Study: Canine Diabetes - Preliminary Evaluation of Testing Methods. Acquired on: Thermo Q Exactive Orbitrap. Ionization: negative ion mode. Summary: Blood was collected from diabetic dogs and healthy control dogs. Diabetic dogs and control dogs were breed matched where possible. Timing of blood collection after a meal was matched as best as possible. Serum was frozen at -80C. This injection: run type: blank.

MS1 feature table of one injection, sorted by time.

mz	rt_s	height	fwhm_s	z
137.0354	973	3.0e4	4	-
258.8449	973	3.0e4	6	-
116.7954	974	5.8e4	1	-
222.8468	974	2.4e4	2	-
117.0604	974	6.4e4	2	-
221.8493	974	2.8e4	3	-
100.9053	974	2.3e4	5	-
533.1818	975	6.0e4	4	1
175.0624	975	5.9e4	1	-
155.0363	975	3.8e4	1	-
184.0628	975	3.8e4	1	-
141.0207	975	3.3e4	1	-
901.5082	975	3.0e4	1	-
881.6101	975	3.0e4	9	-
90.9805	976	2.5e4	3	-
144.0316	976	2.4e4	3	-
147.0674	976	6.7e4	1	-
159.0674	976	6.0e4	1	-
186.0785	976	5.2e4	1	-
134.0724	976	4.3e4	1	-
144.0566	976	4.3e4	1	-
125.0357	976	3.7e4	1	-
198.0783	976	3.6e4	2	-
155.0364	976	3.4e4	1	-
170.0472	976	3.2e4	2	-
189.0779	976	3.0e4	1	-
177.0782	976	2.9e4	1	-
140.0467	976	2.8e4	2	-
173.0826	976	2.8e4	1	-
160.0516	976	2.7e4	1	-
169.0518	976	2.7e4	2	-
156.0567	976	2.5e4	1	-
202.0732	976	2.5e4	2	-
182.0474	976	2.4e4	1	-
175.0626	976	5.1e4	1	-
187.0623	976	3.1e4	2	-
121.0406	976	2.8e4	1	-
257.8570	977	2.8e4	9	-
606.4092	977	1.4e5	12	-
240.0602	977	2.9e4	7	-
705.3313	977	3.7e4	8	-
116.9637	977	1.3e5	3	-
553.1314	977	2.6e4	5	-
186.0785	978	5.2e4	1	-
116.7958	978	4.1e4	2	-
134.0725	978	4.0e4	2	-
135.0677	978	2.9e4	2	-
412.1920	978	2.7e4	5	-
433.1907	978	3.0e4	6	-
114.0196	978	2.7e4	17	-
607.4123	978	3.8e4	8	-
329.2335	979	2.4e4	3	-
116.8945	979	1.5e5	14	-
252.9032	979	8.5e4	102	-
90.9803	979	2.6e4	2	-
383.1894	980	7.7e4	7	-
83.9300	980	3.5e4	8	-
283.2641	980	4.4e4	7	-
431.1946	980	7.3e4	8	-
116.9619	980	1.5e5	3	-
257.8571	981	3.3e4	5	-
384.1918	981	2.7e4	3	-
175.8872	981	2.7e4	3	-
320.8906	981	2.6e4	4	-
127.8973	981	2.6e4	2	-
187.0977	981	2.5e4	2	-
151.0147	981	2.4e4	3	-
117.0202	982	1.5e5	1	-
134.0359	982	1.4e5	3	-
148.0516	982	1.2e5	1	-
118.0409	982	1.2e5	3	-
171.0675	982	9.6e4	1	-
186.0785	982	9.6e4	1	-
108.0202	982	8.9e4	3	-
159.0675	982	8.7e4	1	-
107.0250	982	7.9e4	3	-
149.0466	982	7.4e4	2	-
172.0627	982	7.2e4	1	-
184.0628	982	6.9e4	1	-
150.0672	982	6.9e4	1	-
147.0674	982	6.7e4	1	-
158.0471	982	6.5e4	1	-
155.0363	982	6.0e4	1	-
120.0203	982	5.6e4	2	-
191.0573	982	5.1e4	4	-
134.0724	982	4.9e4	1	-
170.0472	982	4.9e4	1	-
141.0207	982	4.3e4	2	-
173.0465	982	4.1e4	2	-
198.0784	982	3.9e4	1	-
121.0404	982	3.8e4	1	-
189.0782	982	3.8e4	1	-
202.0732	982	3.7e4	1	-
225.0890	982	3.6e4	1	-
161.0831	982	3.5e4	2	-
173.0828	982	3.5e4	2	-
147.0312	982	3.3e4	1	-
196.9717	982	3.1e4	1	-
162.0674	982	3.1e4	1	-
188.0576	982	3.0e4	1	-
213.0893	982	3.0e4	1	-
216.0889	982	2.8e4	1	-
132.0205	982	2.8e4	2	-
113.0354	982	2.8e4	2	-
183.0675	982	2.7e4	1	-
135.0311	982	2.7e4	1	-
108.0567	982	2.7e4	1	-
160.0516	982	2.6e4	1	-
190.0733	982	2.6e4	1	-
146.0552	982	2.5e4	1	-
159.0311	982	2.5e4	2	-
196.0626	982	2.4e4	1	-
156.0566	982	2.4e4	2	-
123.0198	982	2.4e4	2	-
104.0252	982	7.9e4	2	-
144.0566	982	4.0e4	1	-
111.0198	982	3.5e4	2	-
187.0623	982	2.9e4	2	-
169.0518	982	2.8e4	1	-
330.8992	982	2.5e4	2	-
116.8954	982	1.4e5	3	-
768.5474	982	2.4e4	3	-
299.2592	983	2.5e4	2	-
80.0249	983	3.5e4	3	-
116.9617	983	1.5e5	7	-
160.0628	984	3.0e4	2	-
119.9241	984	2.5e4	2	-
117.0601	984	1.2e5	4	1
792.5311	984	2.9e4	1	-
116.7951	984	1.1e5	3	-
82.0406	984	3.3e4	17	-
90.0093	984	1.1e5	1	-
95.0248	984	5.3e4	1	-
97.0406	984	3.2e4	1	-
167.0366	984	2.8e4	1	-
168.0310	984	2.4e4	4	-
117.0628	985	8.2e4	1	-
116.7977	985	8.1e4	1	-
878.5905	985	7.5e4	74	-
747.5659	985	3.2e4	10	-
90.9800	985	2.4e4	8	-
116.8949	985	1.4e5	7	-
127.8972	986	2.4e4	3	-
876.5765	986	7.5e4	37	-
175.0624	986	7.1e4	1	-
184.0628	986	6.7e4	1	-
155.0363	986	5.2e4	1	-
82.0294	986	4.8e4	1	-
198.0782	986	4.7e4	1	-
177.0782	986	4.6e4	1	-
187.0622	986	4.2e4	1	-
196.0626	986	3.9e4	1	-
144.0565	986	3.9e4	2	-
140.0469	986	3.7e4	1	-
189.0779	986	3.6e4	1	-
182.0476	986	3.6e4	1	-
113.0354	986	3.5e4	1	-
202.0732	986	3.3e4	1	-
160.0628	986	3.2e4	2	-
160.0515	986	3.2e4	2	-
173.0465	986	3.2e4	1	-
121.0406	986	3.0e4	2	-
137.0468	986	2.8e4	1	-
188.0577	986	2.8e4	1	-
146.0360	986	2.8e4	1	-
112.0517	986	2.7e4	1	-
108.0397	986	2.6e4	1	-
200.0939	986	2.6e4	1	-
131.0444	986	2.3e4	1	-
775.5986	986	2.3e4	3	-
812.5803	986	2.6e4	3	-
877.5807	987	4.3e4	30	-
116.7980	987	6.1e4	2	-
117.0288	988	2.7e4	2	-
182.0473	988	2.6e4	2	-
147.0309	988	2.5e4	2	-
194.9735	989	8.7e4	2	-
150.0672	989	5.0e4	3	-
198.0785	989	4.8e4	1	-
196.0626	989	4.0e4	2	-
187.0624	989	3.6e4	3	-
210.0785	989	3.6e4	3	-
202.0733	989	3.2e4	2	-
169.0519	989	3.1e4	3	-
144.0566	989	3.0e4	3	-
177.0782	989	3.0e4	3	-
214.0736	989	2.9e4	2	-
183.0675	989	2.5e4	2	-
200.0940	989	2.4e4	2	-
146.0724	989	2.7e4	2	-
116.7986	989	6.8e4	2	-
123.9019	990	1.6e5	41	-
205.9371	990	1.4e5	19	-
125.9000	990	1.2e5	23	-
90.0093	990	8.0e4	1	-
138.0671	990	6.1e4	3	-
172.0628	990	5.9e4	3	-
175.0624	990	5.9e4	2	-
125.0357	990	4.1e4	4	-
155.0363	990	4.1e4	1	-
